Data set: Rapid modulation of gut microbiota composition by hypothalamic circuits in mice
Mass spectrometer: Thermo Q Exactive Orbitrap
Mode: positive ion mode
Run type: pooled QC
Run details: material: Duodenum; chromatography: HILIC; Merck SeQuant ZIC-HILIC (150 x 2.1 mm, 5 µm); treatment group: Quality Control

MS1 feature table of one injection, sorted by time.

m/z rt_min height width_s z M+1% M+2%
92.0592 24.48 4.6e4 26 - - -
150.0583 24.53 1.6e6 16 - - -
139.1190 24.53 1.3e6 13 - - -
120.0655 24.53 1.3e6 74 - - -
122.0844 24.53 1.1e6 32 - - -
124.1000 24.53 7.8e5 13 - - -
118.0818 24.53 5.8e4 32 - - -
77.0427 24.53 5.6e4 38 - - -
121.0840 24.53 5.4e4 132 - - -
134.1061 24.53 5.3e4 39 - - -
144.9821 24.63 1.3e6 13 - - -
104.0706 24.69 1.1e6 35 - - -
88.0757 24.69 8.7e5 176 - - -
130.1590 24.69 8.5e5 32 - - -
114.0621 24.69 2.8e5 51 - - -
79.9898 24.74 4.9e5 23 - - -
225.2072 24.74 1.1e5 48 - - -
79.9898 24.96 4.3e5 13 - - -
104.0706 25.01 1.3e6 35 - - -
150.0584 25.01 9.0e5 80 - - -
114.0997 25.01 6.6e4 99 - - -
83.0403 25.28 1.7e5 71 - - -
144.9822 25.33 1.7e6 42 - - -
182.9852 25.33 1.3e6 218 - - -
84.0808 25.33 3.3e5 203 - - -
114.0624 25.33 2.0e5 80 - - -
141.9582 25.33 7.8e4 193 - - -
114.0623 25.39 1.9e5 58 - - -
110.0600 25.39 1.1e5 42 - - -
218.9811 25.39 4.0e4 189 - - -
96.0574 25.44 5.0e4 125 - - -
90.0942 25.60 3.9e4 19 - - -
144.9822 25.76 1.6e6 19 - - -
130.1591 25.76 7.7e5 131 - - -
74.0601 25.76 6.2e5 23 - - -
149.0710 25.76 4.0e4 347 - - -
115.0696 25.81 1.1e6 192 - - -
79.9898 25.81 5.0e5 39 - - -
72.0809 25.81 4.7e5 23 - - -
199.9172 25.81 4.4e4 186 - - -
